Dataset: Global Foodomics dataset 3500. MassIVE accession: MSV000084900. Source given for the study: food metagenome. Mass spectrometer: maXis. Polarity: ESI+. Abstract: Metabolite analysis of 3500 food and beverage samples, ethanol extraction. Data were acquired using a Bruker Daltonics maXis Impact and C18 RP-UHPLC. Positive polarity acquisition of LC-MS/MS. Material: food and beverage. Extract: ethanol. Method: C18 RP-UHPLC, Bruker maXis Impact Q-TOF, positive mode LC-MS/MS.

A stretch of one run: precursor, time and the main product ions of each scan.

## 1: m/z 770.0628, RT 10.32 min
[184.0740,100], [758.5724,15], [146.9820,13], [721.4788,11], [597.4869,10], [759.5766,7], [185.0779,6], [575.5048,5], [722.4846,5], [598.4915,4], [599.5018,4], [633.5844,2], [576.5081,2]

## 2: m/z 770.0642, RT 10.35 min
[184.0744,100], [599.5060,22], [146.9815,13], [758.5649,11], [597.4912,11], [721.4825,9], [633.5886,8], [600.5102,7], [185.0763,7], [631.5656,6], [759.5751,5], [575.5060,5], [598.4968,4], [722.4875,4], [721.4417,4], [767.5500,3], [337.2737,3], [634.5819,3], [766.6614,3], [195.0070,2], [164.9928,2], [502.4079,2], [125.0019,2], [265.2520,2], [86.1050,2], [768.5024,2]

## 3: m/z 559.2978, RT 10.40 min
[559.2977,100], [543.4086,10], [557.4151,4]

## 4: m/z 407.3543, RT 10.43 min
[125.0606,100], [184.0764,71], [389.3439,69], [189.0016,45], [163.0177,42], [86.0977,40], [163.1111,40], [183.0329,36], [161.0992,32], [169.0175,31]

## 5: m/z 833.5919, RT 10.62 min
[575.5046,100], [576.5078,45], [505.3334,29], [830.0577,29], [117.0919,26], [175.1334,22], [621.4247,21], [447.2947,20], [186.1244,19], [233.1785,17], [389.2488,17], [679.4559,17], [563.3745,15], [737.5081,15], [157.1039,15], [115.0754,13], [795.5507,12], [830.5674,11], [829.5583,10], [831.6219,10], [777.5451,10], [331.2087,10], [184.0715,9], [831.0572,9], [506.3329,9], [738.5195,8], [313.1992,8], [564.3722,8], [262.0484,8], [599.4968,8], [577.5208,7], [215.1448,7], [239.2387,7], [159.1366,7], [503.3288,6], [313.2751,6]

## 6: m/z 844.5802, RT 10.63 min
[844.5825,100], [117.0932,4], [621.4206,3], [842.6171,3], [563.3792,3], [841.5873,3], [157.1069,2], [842.5393,2], [447.3030,2], [389.2438,2], [184.0722,2], [175.1334,2]

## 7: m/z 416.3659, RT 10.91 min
[151.0765,100], [416.3650,25], [152.0807,22], [191.1058,15], [123.0810,6], [150.0699,6], [177.0894,5]

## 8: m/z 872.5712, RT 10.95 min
[872.5760,100], [184.0729,12], [591.3686,5], [533.3332,4], [649.4213,4], [417.2502,4], [707.4562,3], [823.5435,3], [87.0467,3], [870.5974,3], [870.7010,2], [765.4882,2], [869.6035,2], [870.0990,2], [475.2936,2], [229.1424,2], [708.4579,2], [650.4143,1], [200.1210,1], [531.3188,1], [115.0752,1], [592.3838,1], [359.2064,1]

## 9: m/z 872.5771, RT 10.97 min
[872.5784,100], [184.0751,13], [533.3323,5], [649.4078,5], [707.4638,4], [87.0440,4], [157.1214,3], [417.2489,3], [870.7003,3], [870.1050,3], [823.5344,3], [475.2884,2], [200.1227,2], [870.5872,2], [591.3821,2], [177.1167,2], [849.5857,2], [824.5484,2], [175.1341,2], [589.3525,2], [868.6008,1], [647.3961,1], [577.5164,1], [601.5219,1], [870.0371,1]

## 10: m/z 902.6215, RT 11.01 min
[902.6246,100], [117.0917,3], [175.1379,3], [447.2917,3], [679.4534,3], [737.4964,2], [305.9790,2], [563.3830,2], [621.4089,2], [389.2513,2], [900.1565,2], [601.5149,2], [186.1251,2], [738.5065,2], [505.3344,2], [853.5814,2], [215.1363,2], [680.4713,2], [157.1246,1], [371.2362,1], [795.5098,1], [157.0984,1], [233.1781,1], [854.6071,1], [177.1199,1]

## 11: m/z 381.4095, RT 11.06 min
[379.3582,100], [337.3119,19], [338.3155,6]

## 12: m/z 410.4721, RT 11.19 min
[410.4738,100], [135.1178,7], [137.1308,7], [109.1027,5], [95.0873,5], [81.0700,4], [121.1019,4], [177.1647,4], [231.2080,4], [205.1964,4], [145.1016,4], [191.1815,4], [107.0481,3], [133.1028,3], [147.1194,3], [157.1003,3], [158.1564,3], [259.2383,3], [111.1168,3], [149.1295,3], [163.1497,3], [271.2390,3], [186.2216,2], [393.3544,2], [107.0829,2], [217.1927,2], [161.0987,2], [175.1461,2], [138.1370,2], [123.1167,2]

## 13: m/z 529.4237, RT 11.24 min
[529.4246,100], [527.4152,7], [526.4203,4]

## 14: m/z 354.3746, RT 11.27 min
[354.3740,100], [336.3643,10], [84.0848,3]

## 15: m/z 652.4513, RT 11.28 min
[537.3128,100], [607.3909,45], [538.3201,45], [467.2365,26], [649.4720,25], [608.4065,21], [393.2370,16], [468.2410,11], [650.4913,11], [609.4053,9], [607.3320,8], [539.3196,7], [397.1552,7], [398.1535,6]

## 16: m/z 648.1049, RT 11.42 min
[648.1053,100], [645.5076,12], [389.2663,8], [646.5115,7]

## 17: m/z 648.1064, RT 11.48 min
[648.1055,100], [447.2968,3], [389.2534,3], [646.5110,2], [645.4827,2], [645.5321,2], [505.3374,2], [409.2692,2], [438.2889,2], [632.7560,2]

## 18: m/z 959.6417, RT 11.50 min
[959.6407,100], [707.4619,5], [737.5010,4], [447.2975,4], [533.3308,4], [957.6514,4], [186.1245,4], [157.1219,4], [87.0440,3], [591.3828,3], [823.5385,3], [505.3396,3], [200.1236,3], [679.4597,3], [206.1444,3], [957.1734,3], [937.1321,3], [563.3770,3]

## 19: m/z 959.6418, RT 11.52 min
[959.6403,100], [823.5390,4], [99.0812,3], [707.4569,3], [957.6587,3], [957.1615,3], [649.4147,3], [87.0455,3], [157.1224,2], [159.1362,2], [824.5278,2], [475.2942,2], [186.1240,2], [206.1369,2], [765.5025,2], [591.3374,2], [534.3339,2]

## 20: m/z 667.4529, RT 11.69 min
[667.4531,100], [665.4764,3], [665.5382,3], [311.2953,3]

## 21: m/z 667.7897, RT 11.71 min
[667.7910,100], [380.2426,3], [665.5226,3], [438.2900,2], [651.7697,2], [632.0887,2], [409.2655,2], [641.4343,2]

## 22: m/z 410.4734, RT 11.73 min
[410.4728,100]

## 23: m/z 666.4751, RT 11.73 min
[663.4504,100], [663.5146,79], [663.8029,52], [664.5225,47], [662.7718,44], [525.3636,44], [663.1019,42], [186.1239,41], [438.2826,41], [409.2646,38], [651.7664,38], [447.2991,36], [389.2561,35]

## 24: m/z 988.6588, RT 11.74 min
[988.6588,100], [649.4148,5], [533.3423,4], [679.4562,4], [157.1258,4]

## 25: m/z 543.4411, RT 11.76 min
[543.4409,100], [497.3978,83], [498.3999,34], [499.4025,5]

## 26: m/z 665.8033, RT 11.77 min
[495.2654,100], [551.3356,84], [607.3923,54], [496.2705,39], [663.4546,36], [552.3293,31], [439.2030,24], [447.2913,21], [663.1174,20], [662.7771,18], [608.3983,18], [438.2864,14], [468.3122,13], [440.1970,12], [621.4041,11], [327.1899,11], [409.7745,10], [651.4335,10], [496.3266,9], [554.3655,9]

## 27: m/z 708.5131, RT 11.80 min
[607.3934,100], [663.4561,91], [551.3299,90], [495.2675,67], [608.3963,51], [664.4588,49], [552.3321,36], [496.2708,21], [665.4639,11], [439.2029,10], [553.3364,8], [609.3983,7], [497.2743,4], [708.5152,4], [440.2079,3], [551.2375,2]

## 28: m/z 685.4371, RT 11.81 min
[685.4376,100]

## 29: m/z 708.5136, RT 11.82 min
[607.3931,100], [551.3302,96], [663.4558,95], [495.2677,68], [608.3968,40], [664.4596,38], [552.3331,34], [496.2716,23], [439.2061,12], [609.3983,8], [665.4603,8], [553.3380,7], [440.2079,3], [497.2673,3], [708.5229,2]

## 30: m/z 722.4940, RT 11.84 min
[685.4378,100], [607.3934,49], [551.3302,44], [663.4562,39], [495.2681,36], [686.4426,27], [608.3966,19], [664.4586,17], [552.3333,17], [496.2717,12], [439.2058,5], [609.3969,4], [665.4589,4], [553.3364,3], [497.2761,2]

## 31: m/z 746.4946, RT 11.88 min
[607.3928,100], [551.3278,78], [663.4551,72], [495.2671,47], [552.3310,36], [664.4612,32], [608.4012,27], [496.2733,18], [84.0456,13], [83.0627,12], [685.4362,11], [439.2069,9], [609.4014,9], [87.0535,9], [148.9947,8], [603.5413,7], [665.4701,7], [744.4736,6], [746.4896,6], [743.4762,6], [463.2250,6], [604.5460,5], [553.3555,5], [743.5532,5], [607.2691,5]

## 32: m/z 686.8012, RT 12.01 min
[686.8013,100], [615.5000,11], [616.5043,10], [617.5052,4], [670.7893,3], [683.5216,3], [684.4128,2], [157.1043,2], [496.3288,2], [666.6044,2], [438.2953,2], [505.3324,2], [99.0833,2], [684.5672,2]

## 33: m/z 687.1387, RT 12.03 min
[687.1361,100], [685.4381,49], [616.4966,8], [615.4930,4], [438.2862,3], [621.4164,2], [525.3645,2], [467.3125,2], [617.5151,2], [685.3369,2]

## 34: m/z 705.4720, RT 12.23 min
[705.4685,100], [702.1560,20], [703.5087,16], [481.3049,8], [690.7986,8]

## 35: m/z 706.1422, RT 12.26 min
[706.1429,100], [703.4987,6]

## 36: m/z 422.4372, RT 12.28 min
[422.4393,100], [421.2380,5]

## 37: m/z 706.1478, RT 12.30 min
[706.1484,100], [703.9996,8], [703.5275,6], [467.3176,4]

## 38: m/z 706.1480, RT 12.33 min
[706.1487,100], [703.5069,7], [496.3222,4], [704.5588,2], [525.8453,2], [704.0059,2]

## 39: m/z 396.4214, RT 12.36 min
[396.4219,100], [378.4134,11]

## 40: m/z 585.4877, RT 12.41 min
[585.4874,100], [582.8677,10], [582.3723,6]

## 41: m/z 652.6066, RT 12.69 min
[652.6054,100], [376.3210,7], [242.2454,7], [282.2789,7], [634.5934,5]

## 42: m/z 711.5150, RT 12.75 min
[643.5284,100], [644.5306,37], [645.5381,9], [613.4769,9]
